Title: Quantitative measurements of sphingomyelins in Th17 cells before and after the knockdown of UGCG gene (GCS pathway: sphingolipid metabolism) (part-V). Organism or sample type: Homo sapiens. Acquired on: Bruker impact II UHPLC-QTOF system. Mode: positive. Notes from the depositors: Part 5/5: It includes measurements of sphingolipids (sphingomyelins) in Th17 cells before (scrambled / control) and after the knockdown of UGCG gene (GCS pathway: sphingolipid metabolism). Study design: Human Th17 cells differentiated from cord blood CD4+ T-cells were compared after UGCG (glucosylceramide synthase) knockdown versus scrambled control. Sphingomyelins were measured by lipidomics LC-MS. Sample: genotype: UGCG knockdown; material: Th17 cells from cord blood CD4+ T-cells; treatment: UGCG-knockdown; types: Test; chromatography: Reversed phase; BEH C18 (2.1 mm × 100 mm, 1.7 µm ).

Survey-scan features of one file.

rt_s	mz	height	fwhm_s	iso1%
538	509.489	4.6e3	4	35
538	736.571	9.4e2	23	-
538	523.468	8.2e2	4	-
538	469.207	7.5e2	10	-
539	843.735	1.8e3	9	56
539	725.552	7.5e2	8	-
539	647.569	5.5e3	5	49
539	949.719	4.7e3	5	61
539	789.616	7.8e2	56	-
539	563.439	7.4e2	22	-
541	396.824	8.1e2	32	-
542	923.705	2.6e3	5	67
543	268.921	7.8e2	27	-
546	371.236	8.2e2	8	-
546	923.738	8.7e2	21	-
546	470.417	8.2e2	398	-
547	326.206	7.3e2	9	-
548	357.297	8.4e2	51	-
548	535.332	7.3e2	25	-
549	867.771	7.6e2	7	-
549	524.362	8.6e2	7	-
550	593.619	1.2e3	6	-
550	371.256	9.0e2	16	-
550	939.769	7.4e2	6	-
550	884.750	1.0e3	7	-
550	623.451	7.5e2	35	-
551	371.238	7.8e2	8	-
551	1053.917	7.8e2	7	71
551	958.871	8.1e2	8	-
552	979.800	1.1e3	10	67
552	892.825	1.0e3	9	80
552	246.874	8.2e2	16	-
552	720.549	8.1e2	73	-
552	432.278	1.3e3	156	-
552	881.695	1.3e3	6	68
552	913.755	1.2e3	9	67
553	563.536	4.2e3	6	43
553	841.756	3.7e3	5	69
553	887.740	2.2e3	9	-
553	836.801	1.9e3	6	53
553	959.874	7.8e2	7	-
553	356.294	1.9e3	391	-
554	897.404	7.7e2	14	-
554	419.312	8.4e2	23	-
554	347.312	8.1e2	73	-
554	790.556	7.7e2	20	-
555	442.336	8.0e2	17	-
556	888.743	1.3e3	9	-
556	425.363	9.2e2	197	-
557	866.811	1.8e3	9	65
557	565.553	1.8e3	4	46
557	308.035	8.3e2	50	-
557	609.378	8.1e2	33	-
557	644.490	1.3e3	364	-
558	953.785	4.3e3	7	68
558	932.857	3.8e3	6	65
558	551.499	1.6e3	6	51
558	937.812	1.2e3	8	74
558	810.785	1.2e3	4	46
558	308.952	7.9e2	31	-
559	454.242	1.1e3	198	-
560	804.485	7.7e2	30	-
561	393.889	9.1e2	121	-
561	293.015	7.6e2	39	-
561	233.888	9.3e2	31	-
563	911.797	3.6e3	5	69
563	691.574	1.3e3	6	-
563	951.735	1.0e3	5	70
563	692.576	9.4e2	6	-
563	711.376	7.6e2	4	-
563	531.822	8.6e2	11	-
564	393.292	7.8e2	88	-
564	317.302	7.8e2	12	-
564	228.054	1.1e3	20	-
564	418.046	1.1e3	99	-
564	611.190	7.4e2	13	-
565	571.458	1.0e3	150	-
566	711.378	7.6e2	3	-
567	313.319	4.3e3	533	-
567	431.238	8.3e2	23	-
568	885.782	4.0e3	5	60
569	475.316	8.0e2	120	-
569	911.779	7.7e2	5	-
570	337.041	8.2e2	84	-
570	1007.830	7.3e2	10	75
571	397.845	8.8e2	10	-
571	576.407	1.1e3	318	-
571	297.238	7.8e2	19	-
573	869.788	1.0e3	7	-
573	694.461	7.8e2	93	-
573	371.098	1.0e3	12	-
573	291.054	8.8e2	166	-
573	736.571	8.0e2	66	-
574	941.786	9.1e2	11	73
574	885.761	2.4e3	5	64
574	982.818	1.3e3	12	-
574	591.567	1.2e3	5	-
574	915.770	1.1e3	11	76
574	894.841	8.7e2	10	78
574	320.822	7.9e2	30	-
574	547.400	7.4e2	30	-
575	333.297	1.1e3	51	-
575	453.194	1.0e3	135	-
576	306.035	1.2e3	480	-
577	960.887	1.7e3	8	-
578	681.490	8.5e2	56	58
578	961.890	9.6e2	9	-
579	981.816	1.8e3	10	-
580	859.745	5.6e3	5	62
580	843.772	2.2e3	5	67
580	537.522	9.5e2	5	-
581	565.552	3.7e3	5	48
584	934.872	2.1e3	8	-
584	955.801	2.6e3	10	69
585	935.875	1.2e3	11	-
585	939.827	7.6e2	8	-
586	553.366	7.3e2	30	-
588	388.251	1.3e3	126	-
589	291.016	1.7e3	478	-
590	913.813	1.3e3	6	59
591	929.786	5.6e3	5	64
591	908.858	4.6e3	5	59
591	471.204	7.6e2	83	-
593	256.938	7.8e2	201	-
593	289.254	7.8e2	129	-
595	431.237	7.5e2	29	-
595	969.816	7.4e2	13	-
597	943.801	1.1e3	13	81
597	922.872	9.8e2	7	-
598	433.379	1.9e3	409	-
599	397.307	8.4e2	21	-
599	988.917	8.2e2	12	81
599	314.883	7.6e2	8	-
600	1009.846	1.4e3	9	72
600	383.108	7.8e2	194	-
601	515.409	7.5e2	57	-
601	679.475	1.5e3	366	-
604	446.374	8.3e2	148	-
605	1087.831	7.8e2	7	82
605	1071.859	7.5e2	5	85
605	789.615	7.6e2	30	-
606	887.777	1.1e3	5	83
606	541.447	7.5e2	5	-
606	535.331	7.7e2	25	-
608	962.902	1.5e3	9	62
608	214.250	8.5e2	306	-
609	983.831	1.7e3	11	69
609	587.363	9.7e2	184	-
609	513.319	7.8e2	72	-
610	577.331	8.9e2	95	-
611	371.255	9.0e2	17	-
613	317.302	8.0e2	26	-
613	221.859	7.6e2	194	-
613	303.287	7.6e2	5	-
614	1080.918	1.0e3	5	-
614	328.382	8.2e2	69	-
615	1085.873	1.7e3	6	76
615	1101.846	1.5e3	7	90
615	333.279	9.2e2	55	-
615	325.318	8.7e2	73	-
615	1081.922	7.9e2	6	-
617	958.819	2.0e3	6	-
618	936.887	2.4e3	5	55
618	941.844	8.7e2	4	-
618	492.399	7.4e2	41	-
619	957.816	3.2e3	6	-
619	959.821	1.0e3	6	-
620	314.322	1.1e3	180	-
620	442.335	9.0e2	63	-
621	216.016	7.6e2	5	-
621	284.328	8.0e2	87	-
622	239.146	1.2e3	75	-
623	268.957	7.4e2	35	-
624	228.266	9.1e2	121	-
624	371.236	7.4e2	5	-
626	557.441	9.4e2	323	-
626	950.902	7.5e2	9	71
626	419.313	7.3e2	12	-
626	499.312	7.6e2	38	-
627	897.403	9.5e2	350	64
627	266.958	7.4e2	27	-
628	971.832	9.5e2	15	65
630	371.255	8.1e2	6	-
630	419.311	8.1e2	14	-
630	398.822	7.3e2	94	-
632	326.841	7.8e2	152	-
633	609.378	8.1e2	59	-
634	564.355	8.3e2	350	-
634	453.190	7.7e2	5	-
634	276.193	7.8e2	31	-
636	615.452	9.3e2	66	-
636	546.396	1.7e3	524	-
636	289.037	7.4e2	21	-
637	363.307	1.4e3	210	-
637	447.394	1.2e3	261	-
637	288.024	7.5e2	9	-
638	1011.860	9.7e2	12	-
638	990.931	7.4e2	10	65
639	270.313	1.2e3	79	-
639	1012.863	7.4e2	9	-
